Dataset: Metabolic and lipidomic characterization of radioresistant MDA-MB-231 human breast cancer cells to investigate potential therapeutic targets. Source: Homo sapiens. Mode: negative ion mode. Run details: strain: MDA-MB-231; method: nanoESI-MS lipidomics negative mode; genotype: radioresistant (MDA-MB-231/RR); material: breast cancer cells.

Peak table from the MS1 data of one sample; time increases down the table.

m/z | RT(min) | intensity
592.4 | 1.10 | 4.4e3
552.3 | 1.10 | 3.6e3
559.3 | 1.10 | 5.8e3
759.0 | 1.10 | 4.4e3
511.1 | 1.10 | 4.1e3
806.1 | 1.10 | 3.6e3
816.5 | 1.10 | 3.5e3
809.7 | 1.10 | 3.5e3
1064.4 | 1.10 | 3.2e3
764.4 | 1.10 | 3.2e3
582.7 | 1.10 | 6.1e3
535.8 | 1.10 | 5.6e3
789.8 | 1.10 | 4.2e3
883.5 | 1.10 | 3.9e3
577.1 | 1.10 | 3.7e3
583.2 | 1.11 | 6.7e3
718.5 | 1.11 | 6.0e3
887.6 | 1.11 | 5.1e3
615.6 | 1.11 | 5.1e3
863.5 | 1.11 | 4.0e3
630.1 | 1.11 | 3.9e3
642.3 | 1.11 | 3.4e3
817.4 | 1.11 | 3.1e3
609.1 | 1.11 | 6.8e3
608.5 | 1.11 | 6.3e3
600.0 | 1.11 | 4.3e3
509.0 | 1.11 | 4.1e3
1014.7 | 1.11 | 3.4e3
1062.5 | 1.11 | 3.2e3
576.0 | 1.11 | 5.4e3
806.5 | 1.11 | 4.6e3
558.2 | 1.11 | 3.8e3
639.8 | 1.11 | 3.4e3
836.0 | 1.11 | 3.3e3
749.6 | 1.11 | 3.2e3
792.5 | 1.11 | 3.2e3
716.7 | 1.11 | 3.2e3
609.9 | 1.11 | 6.8e3
613.8 | 1.11 | 6.4e3
586.3 | 1.11 | 6.2e3
616.9 | 1.11 | 3.7e3
1039.7 | 1.11 | 3.6e3
1061.7 | 1.11 | 3.0e3
578.0 | 1.11 | 6.9e3
534.6 | 1.11 | 5.6e3
758.1 | 1.11 | 4.8e3
836.4 | 1.11 | 4.5e3
1061.8 | 1.11 | 4.4e3
557.0 | 1.11 | 4.2e3
806.8 | 1.11 | 4.2e3
638.1 | 1.11 | 3.6e3
593.4 | 1.12 | 5.4e3
540.2 | 1.12 | 4.0e3
1038.6 | 1.12 | 3.2e3
568.1 | 1.12 | 7.1e3
759.5 | 1.12 | 6.2e3
536.1 | 1.12 | 6.0e3
626.2 | 1.12 | 3.6e3
567.8 | 1.12 | 4.3e3
622.2 | 1.12 | 3.3e3
556.3 | 1.12 | 3.4e3
1058.5 | 1.12 | 3.3e3
626.1 | 1.12 | 3.1e3
718.6 | 1.13 | 6.7e3
790.4 | 1.13 | 5.9e3
567.1 | 1.13 | 4.8e3
560.2 | 1.13 | 4.5e3
630.6 | 1.13 | 3.8e3
833.5 | 1.13 | 3.5e3
834.8 | 1.13 | 3.1e3
588.7 | 1.13 | 3.0e3
818.6 | 1.13 | 4.1e3
762.3 | 1.13 | 3.8e3
774.5 | 1.13 | 3.4e3
1095.4 | 1.13 | 3.3e3
404.1 | 1.13 | 2.9e3
583.7 | 1.13 | 7.1e3
611.3 | 1.13 | 6.7e3
808.4 | 1.13 | 6.4e3
598.4 | 1.13 | 3.6e3
805.1 | 1.13 | 3.1e3
666.2 | 1.13 | 6.5e3
608.7 | 1.13 | 6.3e3
568.4 | 1.13 | 6.3e3
612.9 | 1.13 | 4.8e3
819.4 | 1.13 | 4.6e3
1043.6 | 1.13 | 3.3e3
887.5 | 1.13 | 6.4e3
592.2 | 1.13 | 6.0e3
1067.4 | 1.13 | 4.4e3
556.3 | 1.13 | 3.7e3
832.3 | 1.13 | 3.6e3
764.6 | 1.13 | 3.3e3
1039.1 | 1.13 | 3.2e3
749.5 | 1.13 | 3.1e3
783.2 | 1.13 | 3.0e3
767.5 | 1.13 | 2.9e3
1064.8 | 1.13 | 2.9e3
760.6 | 1.14 | 7.1e3
595.8 | 1.14 | 6.0e3
566.6 | 1.14 | 5.9e3
606.8 | 1.14 | 5.5e3
580.2 | 1.14 | 5.2e3
597.1 | 1.14 | 4.7e3
576.0 | 1.14 | 4.6e3
809.2 | 1.14 | 4.4e3
834.4 | 1.14 | 3.9e3
775.6 | 1.14 | 3.6e3
832.2 | 1.14 | 3.4e3
1065.9 | 1.14 | 3.3e3
608.1 | 1.14 | 6.3e3
818.4 | 1.14 | 6.3e3
509.2 | 1.14 | 4.1e3
535.6 | 1.14 | 5.0e3
808.9 | 1.14 | 5.0e3
593.0 | 1.14 | 4.1e3
577.4 | 1.14 | 4.1e3
1042.5 | 1.14 | 3.7e3
592.6 | 1.14 | 3.1e3
790.4 | 1.14 | 5.1e3
783.7 | 1.14 | 4.4e3
579.8 | 1.14 | 4.3e3
556.8 | 1.14 | 4.3e3
806.0 | 1.14 | 3.9e3
589.3 | 1.14 | 3.8e3
667.1 | 1.14 | 3.7e3
744.6 | 1.14 | 3.2e3
640.3 | 1.14 | 3.1e3
861.5 | 1.14 | 2.9e3
559.5 | 1.15 | 4.4e3
630.3 | 1.15 | 4.3e3
1060.2 | 1.15 | 4.0e3
774.4 | 1.15 | 3.4e3
604.9 | 1.15 | 3.0e3
609.4 | 1.15 | 6.2e3
607.8 | 1.15 | 4.9e3
784.4 | 1.15 | 4.4e3
599.9 | 1.15 | 4.2e3
835.6 | 1.15 | 4.1e3
1062.7 | 1.15 | 3.1e3
747.6 | 1.15 | 6.6e3
534.2 | 1.15 | 3.6e3
810.5 | 1.15 | 3.6e3
1064.3 | 1.15 | 3.5e3
745.6 | 1.15 | 3.0e3
777.6 | 1.15 | 3.0e3
538.1 | 1.15 | 4.7e3
607.4 | 1.15 | 4.4e3
624.2 | 1.15 | 3.2e3
510.4 | 1.15 | 3.0e3
639.6 | 1.15 | 2.9e3
611.1 | 1.16 | 5.9e3
596.8 | 1.16 | 5.2e3
567.9 | 1.16 | 5.0e3
642.0 | 1.16 | 3.3e3
1058.3 | 1.16 | 3.1e3
586.2 | 1.16 | 6.7e3
608.1 | 1.16 | 6.3e3
592.1 | 1.16 | 6.0e3
615.4 | 1.16 | 5.3e3
748.7 | 1.16 | 4.9e3
757.9 | 1.16 | 4.9e3
631.7 | 1.16 | 2.9e3
747.7 | 1.16 | 5.6e3
626.1 | 1.16 | 4.3e3
539.0 | 1.16 | 6.0e3
810.7 | 1.16 | 3.7e3
746.6 | 1.16 | 3.3e3
1044.7 | 1.16 | 3.2e3
1038.1 | 1.16 | 3.0e3
716.5 | 1.16 | 2.9e3
582.4 | 1.16 | 6.5e3
718.7 | 1.16 | 5.4e3
831.7 | 1.16 | 3.8e3
578.1 | 1.17 | 6.7e3
750.5 | 1.17 | 4.4e3
577.4 | 1.17 | 4.1e3
1040.3 | 1.17 | 3.8e3
1065.2 | 1.17 | 3.5e3
791.2 | 1.17 | 3.4e3
644.1 | 1.17 | 3.1e3
615.6 | 1.17 | 5.2e3
591.7 | 1.17 | 4.6e3
820.6 | 1.17 | 3.1e3
550.2 | 1.17 | 5.2e3
631.0 | 1.17 | 4.8e3
567.5 | 1.17 | 4.4e3
618.1 | 1.17 | 4.0e3
836.5 | 1.17 | 4.0e3
581.8 | 1.17 | 3.6e3
864.5 | 1.17 | 3.0e3
534.3 | 1.17 | 2.9e3
748.5 | 1.17 | 6.5e3
593.6 | 1.17 | 6.0e3
606.8 | 1.17 | 5.3e3
745.5 | 1.17 | 3.1e3
599.0 | 1.17 | 3.0e3
1041.6 | 1.17 | 3.0e3
1054.3 | 1.17 | 3.0e3
1030.5 | 1.17 | 2.9e3
595.2 | 1.17 | 6.6e3
783.6 | 1.17 | 4.5e3
861.7 | 1.17 | 3.6e3
844.4 | 1.17 | 3.6e3
591.2 | 1.18 | 3.5e3
1041.9 | 1.18 | 3.3e3
510.7 | 1.18 | 2.9e3
818.6 | 1.18 | 5.5e3
617.0 | 1.18 | 5.2e3
552.1 | 1.18 | 4.6e3
550.1 | 1.18 | 4.2e3
750.5 | 1.18 | 4.0e3
863.8 | 1.18 | 4.0e3
816.4 | 1.18 | 3.6e3
404.2 | 1.18 | 3.1e3
567.2 | 1.18 | 6.2e3
616.6 | 1.18 | 5.1e3
819.4 | 1.18 | 4.8e3
1067.5 | 1.18 | 4.4e3
540.1 | 1.18 | 4.3e3
775.5 | 1.18 | 4.2e3
640.0 | 1.18 | 4.1e3
762.7 | 1.18 | 3.8e3
1058.3 | 1.18 | 3.4e3
1060.4 | 1.18 | 3.2e3
657.8 | 1.18 | 2.9e3
807.5 | 1.18 | 7.1e3
766.6 | 1.18 | 5.3e3
511.0 | 1.18 | 4.3e3
1062.4 | 1.18 | 4.2e3
774.4 | 1.18 | 3.9e3
784.4 | 1.18 | 3.7e3
1042.5 | 1.18 | 3.6e3
1039.7 | 1.18 | 3.2e3
784.2 | 1.18 | 5.6e3
758.2 | 1.18 | 5.3e3
538.6 | 1.18 | 4.9e3
594.7 | 1.18 | 4.7e3
722.5 | 1.18 | 3.7e3
591.8 | 1.18 | 3.5e3
721.5 | 1.18 | 3.4e3
640.5 | 1.18 | 3.4e3
792.4 | 1.18 | 3.3e3
583.8 | 1.19 | 6.6e3
632.3 | 1.19 | 4.8e3
556.8 | 1.19 | 4.1e3
1012.5 | 1.19 | 3.7e3
634.2 | 1.19 | 3.5e3
745.6 | 1.19 | 3.5e3
1037.1 | 1.19 | 3.1e3
718.5 | 1.19 | 6.3e3
790.7 | 1.19 | 4.6e3
624.1 | 1.19 | 4.2e3
576.4 | 1.19 | 3.9e3
1012.4 | 1.19 | 3.2e3
1091.4 | 1.19 | 3.2e3
1080.7 | 1.19 | 3.0e3
749.5 | 1.19 | 3.0e3
610.5 | 1.19 | 6.6e3
861.5 | 1.19 | 3.7e3
1069.9 | 1.19 | 3.5e3
508.7 | 1.19 | 3.5e3
639.6 | 1.19 | 3.3e3
1029.7 | 1.19 | 3.3e3
720.6 | 1.19 | 2.9e3
785.1 | 1.19 | 6.9e3
887.6 | 1.19 | 6.5e3
863.6 | 1.19 | 6.2e3
587.9 | 1.19 | 5.4e3
809.2 | 1.20 | 6.5e3
818.0 | 1.20 | 4.7e3
886.8 | 1.20 | 4.0e3
820.5 | 1.20 | 3.3e3
1089.2 | 1.20 | 3.1e3
608.7 | 1.20 | 7.0e3
582.2 | 1.20 | 6.3e3
1066.5 | 1.20 | 6.0e3
590.2 | 1.20 | 5.1e3
557.8 | 1.20 | 4.0e3
614.8 | 1.20 | 3.7e3
656.3 | 1.20 | 3.2e3
559.0 | 1.20 | 6.0e3
614.2 | 1.20 | 5.9e3
758.0 | 1.20 | 5.6e3
834.4 | 1.20 | 5.1e3
615.1 | 1.20 | 4.7e3
834.0 | 1.20 | 3.7e3
845.5 | 1.20 | 3.0e3
624.3 | 1.20 | 3.0e3
610.3 | 1.20 | 6.9e3
576.1 | 1.20 | 4.8e3
834.3 | 1.20 | 4.6e3
1066.2 | 1.20 | 4.6e3
1086.5 | 1.20 | 3.8e3
1069.7 | 1.20 | 3.8e3
750.7 | 1.20 | 3.6e3
1039.2 | 1.20 | 2.9e3
654.6 | 1.20 | 2.9e3
818.4 | 1.20 | 7.1e3
835.5 | 1.20 | 5.1e3
762.6 | 1.20 | 4.8e3
805.4 | 1.20 | 4.5e3
511.1 | 1.20 | 4.2e3
808.4 | 1.21 | 6.4e3
550.0 | 1.21 | 4.9e3
1042.4 | 1.21 | 3.1e3
587.4 | 1.21 | 5.7e3
612.4 | 1.21 | 5.4e3
749.5 | 1.21 | 4.6e3
599.5 | 1.21 | 3.5e3
1036.1 | 1.21 | 2.9e3
1086.2 | 1.21 | 2.9e3
595.0 | 1.21 | 6.3e3
785.1 | 1.21 | 5.8e3
600.0 | 1.21 | 5.0e3
1066.6 | 1.21 | 4.5e3
575.8 | 1.21 | 4.2e3
593.3 | 1.21 | 4.2e3
551.1 | 1.21 | 4.1e3
1014.3 | 1.21 | 3.1e3
1012.6 | 1.21 | 3.1e3
1037.9 | 1.21 | 3.0e3
1070.5 | 1.21 | 3.0e3
580.2 | 1.21 | 5.2e3
598.1 | 1.21 | 4.8e3
590.5 | 1.21 | 4.2e3
719.5 | 1.21 | 4.2e3
579.3 | 1.21 | 3.9e3
819.5 | 1.21 | 3.8e3
750.4 | 1.21 | 3.6e3
1054.7 | 1.21 | 3.5e3
888.6 | 1.21 | 3.3e3
1054.2 | 1.21 | 2.9e3
805.6 | 1.21 | 4.7e3
833.6 | 1.21 | 4.1e3
836.5 | 1.21 | 3.9e3
1068.1 | 1.21 | 3.7e3
577.2 | 1.21 | 3.3e3
1014.5 | 1.21 | 3.2e3
589.8 | 1.22 | 5.3e3
607.0 | 1.22 | 5.3e3
758.9 | 1.22 | 4.6e3
744.5 | 1.22 | 4.1e3
1064.4 | 1.22 | 3.5e3
1086.5 | 1.22 | 3.2e3
549.1 | 1.22 | 3.1e3
873.6 | 1.22 | 3.0e3
548.1 | 1.22 | 3.0e3
601.1 | 1.22 | 3.0e3
628.1 | 1.22 | 2.9e3
1056.1 | 1.22 | 2.9e3
818.9 | 1.22 | 4.0e3
1062.5 | 1.22 | 3.9e3
569.2 | 1.22 | 3.8e3
1068.6 | 1.22 | 3.8e3
718.3 | 1.22 | 3.7e3
778.5 | 1.22 | 3.1e3
1062.1 | 1.22 | 3.0e3
634.0 | 1.22 | 3.6e3
871.4 | 1.22 | 3.5e3
830.2 | 1.22 | 3.4e3
642.1 | 1.22 | 3.4e3
1064.0 | 1.22 | 3.2e3
569.1 | 1.22 | 3.2e3
1046.2 | 1.22 | 2.9e3
609.4 | 1.22 | 5.9e3
591.1 | 1.22 | 3.6e3
888.4 | 1.23 | 4.3e3
1038.6 | 1.23 | 3.8e3
561.3 | 1.23 | 7.1e3
568.2 | 1.23 | 6.9e3
597.2 | 1.23 | 4.6e3
598.1 | 1.23 | 3.9e3
832.3 | 1.23 | 3.7e3
775.5 | 1.23 | 3.7e3
1060.0 | 1.23 | 3.7e3
577.4 | 1.23 | 3.5e3
846.4 | 1.23 | 3.1e3
820.6 | 1.23 | 3.1e3
817.3 | 1.23 | 3.0e3
806.8 | 1.23 | 4.7e3
861.5 | 1.23 | 4.3e3
1065.4 | 1.23 | 4.1e3
831.2 | 1.23 | 3.7e3
591.7 | 1.23 | 3.7e3
844.5 | 1.23 | 3.4e3
1067.4 | 1.23 | 3.3e3
745.7 | 1.23 | 3.1e3
595.1 | 1.23 | 6.9e3
666.1 | 1.23 | 6.2e3
818.1 | 1.23 | 4.5e3
581.6 | 1.23 | 3.5e3
549.2 | 1.23 | 3.2e3
1090.0 | 1.23 | 3.1e3
612.2 | 1.23 | 6.7e3
536.0 | 1.23 | 6.0e3
558.8 | 1.23 | 5.7e3
835.5 | 1.23 | 5.4e3
613.4 | 1.23 | 4.4e3
618.0 | 1.23 | 4.1e3
